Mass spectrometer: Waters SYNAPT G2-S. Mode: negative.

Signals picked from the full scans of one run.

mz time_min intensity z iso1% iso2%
1005.466 6.72 2.3e3 - - -
342.239 6.72 2.1e3 - - -
397.245 6.72 1.8e3 - - -
527.318 6.72 1.6e3 - - -
910.431 6.72 1.6e3 2 80 -
814.454 6.72 1.5e3 - - -
605.328 6.72 1.4e3 - - -
409.188 6.72 1.3e3 - - -
413.276 6.72 1.0e3 - - -
174.956 6.72 1.0e3 - - -
651.371 6.72 9.8e2 - - -
526.283 6.74 4.5e3 1 24 -
213.113 6.74 4.1e3 - - -
687.345 6.74 3.2e3 1 46 -
1031.500 6.74 2.8e3 - - -
531.263 6.74 2.4e3 - - -
509.218 6.74 2.1e3 - - -
694.385 6.74 1.8e3 1 46 -
524.267 6.74 1.6e3 - - -
468.282 6.74 1.5e3 - - -
451.266 6.74 1.4e3 - - -
839.494 6.74 1.3e3 1 66 -
491.262 6.74 1.0e3 - - -
515.246 6.74 1.0e3 - - -
568.296 6.74 9.5e2 - - -
872.436 6.74 9.4e2 - - -
853.548 6.74 9.0e2 1 67 -
546.254 6.74 8.7e2 - - -
564.260 6.76 6.0e3 1 22 -
514.322 6.76 4.2e3 - - -
527.268 6.76 2.9e3 - - -
810.469 6.76 2.8e3 - - -
700.421 6.76 2.7e3 - - -
614.351 6.76 2.3e3 1 55 -
549.298 6.76 1.9e3 - - -
383.207 6.76 1.5e3 - - -
562.243 6.76 1.5e3 - - -
429.271 6.76 1.4e3 - - -
483.204 6.76 1.3e3 - - -
555.350 6.76 1.1e3 - - -
534.248 6.76 1.0e3 - - -
617.328 6.78 6.1e3 1 42 -
257.082 6.78 4.8e3 - - -
399.260 6.78 4.3e3 - - -
503.299 6.78 3.2e3 - - -
572.321 6.78 2.0e3 - - -
658.355 6.78 1.8e3 1 46 -
484.313 6.78 1.8e3 - - -
762.506 6.78 1.8e3 1 50 -
683.349 6.78 1.5e3 - - -
223.095 6.78 1.2e3 - - -
471.280 6.78 1.1e3 - - -
758.382 6.78 9.8e2 - - -
639.305 6.78 9.7e2 - - -
587.320 6.78 9.6e2 - - -
586.302 6.78 9.2e2 - - -
886.475 6.80 4.2e3 1 59 -
487.304 6.80 3.6e3 - - -
679.331 6.80 3.5e3 - - -
201.113 6.80 3.3e3 - - -
705.354 6.80 3.0e3 1 30 -
630.358 6.80 2.8e3 1 32 -
629.294 6.80 2.4e3 - - -
731.323 6.80 2.4e3 - - -
604.308 6.80 1.9e3 - - -
583.292 6.80 1.7e3 - - -
723.333 6.80 1.7e3 - - -
648.241 6.80 1.4e3 - - -
482.257 6.80 1.2e3 - - -
649.318 6.80 1.1e3 - - -
549.291 6.80 1.0e3 - - -
700.367 6.80 9.4e2 - - -
900.500 6.80 9.1e2 - - -
531.296 6.82 4.7e3 1 35 -
649.356 6.82 4.6e3 1 45 -
712.396 6.82 4.2e3 - - -
629.350 6.82 3.1e3 - - -
530.280 6.82 2.7e3 - - -
613.355 6.82 1.6e3 - - -
686.342 6.82 1.0e3 - - -
421.259 6.82 9.4e2 - - -
601.353 6.84 4.2e3 - - -
1049.536 6.84 3.4e3 1 58 -
543.261 6.84 2.4e3 - - -
1033.539 6.84 2.1e3 - - -
529.284 6.84 1.9e3 - - -
540.296 6.84 9.8e2 - - -
571.306 6.86 6.2e3 1 36 14
1000.508 6.86 4.7e3 - - -
1027.553 6.86 2.0e3 - - -
1011.560 6.86 1.6e3 1 65 -
614.206 6.87 2.7e3 1 46 -
1082.478 6.87 1.1e3 - - -
516.456 6.89 5.8e3 - - -
592.259 6.89 1.2e3 - - -
517.327 6.91 7.0e3 - - -
516.879 6.91 3.2e3 - - -
520.277 6.91 2.0e3 - - -
1119.540 6.92 4.6e3 1 57 25
291.091 6.92 2.1e3 - - -
535.273 6.92 1.3e3 - - -
598.236 6.92 1.1e3 - - -
650.256 6.94 5.2e3 1 27 -
839.496 6.94 2.1e3 - - -
718.243 6.94 1.7e3 - - -
572.240 6.94 1.7e3 - - -
399.260 6.94 1.6e3 - - -
829.426 6.94 1.3e3 - - -
413.276 6.96 3.5e3 - - -
561.272 6.96 3.4e3 1 45 -
489.321 6.96 2.2e3 - - -
487.304 6.96 2.1e3 1 28 -
544.259 6.96 1.5e3 - - -
556.331 6.96 1.4e3 - - -
907.514 6.96 1.1e3 - - -
583.345 6.96 9.9e2 - - -
439.291 6.96 8.9e2 - - -
694.412 6.99 7.2e3 - - -
663.361 6.99 4.4e3 2 56 -
503.300 6.99 3.8e3 - - -
521.321 6.99 3.6e3 - - -
942.510 6.99 3.4e3 1 59 19
731.322 6.99 2.3e3 - - -
630.324 6.99 1.4e3 - - -
674.351 6.99 1.1e3 - - -
634.261 6.99 9.9e2 - - -
711.438 7.00 7.4e3 1 38 -
510.288 7.00 5.2e3 1 34 -
716.396 7.00 3.2e3 1 49 -
676.401 7.00 3.0e3 1 45 -
397.060 7.00 3.0e3 - - -
979.460 7.00 2.5e3 - - -
765.334 7.00 1.4e3 - - -
431.229 7.00 1.2e3 - - -
551.304 7.00 1.1e3 - - -
540.296 7.00 1.1e3 - - -
686.370 7.00 9.8e2 - - -
1022.490 7.00 9.5e2 - - -
528.298 7.02 6.4e3 1 20 -
566.275 7.02 4.9e3 1 32 -
577.304 7.02 3.4e3 1 44 -
508.272 7.02 2.5e3 - - -
675.338 7.02 2.4e3 1 30 -
1039.557 7.02 1.8e3 - - -
876.425 7.02 1.4e3 - - -
505.315 7.02 1.3e3 - - -
701.363 7.02 1.2e3 - - -
572.324 7.02 1.0e3 - - -
525.251 7.02 9.7e2 - - -
489.247 7.02 8.7e2 - - -
677.351 7.04 6.4e3 1 30 20
532.301 7.04 4.8e3 1 17 -
651.298 7.04 4.1e3 1 46 -
635.342 7.04 3.6e3 1 49 -
515.154 7.04 3.4e3 - - -
624.371 7.04 3.3e3 - - -
1003.520 7.04 1.7e3 1 73 -
209.085 7.04 1.3e3 - - -
203.065 7.04 1.3e3 - - -
546.281 7.04 1.3e3 - - -
615.280 7.04 1.0e3 - - -
351.054 7.04 9.9e2 - - -
381.190 7.04 9.0e2 - - -
661.320 7.06 3.6e3 - - -
533.295 7.06 3.5e3 - - -
491.261 7.06 2.5e3 - - -
555.350 7.06 2.1e3 1 25 -
441.308 7.06 2.0e3 - - -
663.373 7.06 1.9e3 - - -
753.447 7.06 1.8e3 - - -
610.354 7.06 1.7e3 - - -
542.316 7.06 1.5e3 - - -
541.282 7.06 1.4e3 - - -
913.495 7.06 1.2e3 - - -
745.337 7.06 1.2e3 - - -
527.319 7.06 1.2e3 - - -
633.328 7.06 1.1e3 - - -
555.259 7.06 1.0e3 - - -
162.026 7.06 1.0e3 - - -
513.251 7.06 9.3e2 - - -
711.402 7.07 7.2e3 1 48 -
510.328 7.07 6.0e3 1 27 -
731.383 7.07 4.0e3 1 47 27
495.259 7.07 2.4e3 - - -
571.311 7.07 1.6e3 - - -
287.611 7.07 1.4e3 - - -
766.536 7.07 1.3e3 1 43 -
449.220 7.07 1.2e3 - - -
470.333 7.07 1.0e3 - - -
489.272 7.07 9.4e2 - - -
656.396 7.09 5.4e3 1 45 -
816.422 7.09 4.1e3 1 53 -
564.257 7.09 2.8e3 - - -
642.417 7.09 2.6e3 1 36 -
597.359 7.09 1.9e3 1 56 -
622.301 7.09 1.8e3 - - -
750.394 7.09 1.5e3 - - -
985.501 7.09 1.2e3 - - -
928.477 7.09 1.1e3 - - -
939.548 7.09 1.0e3 - - -
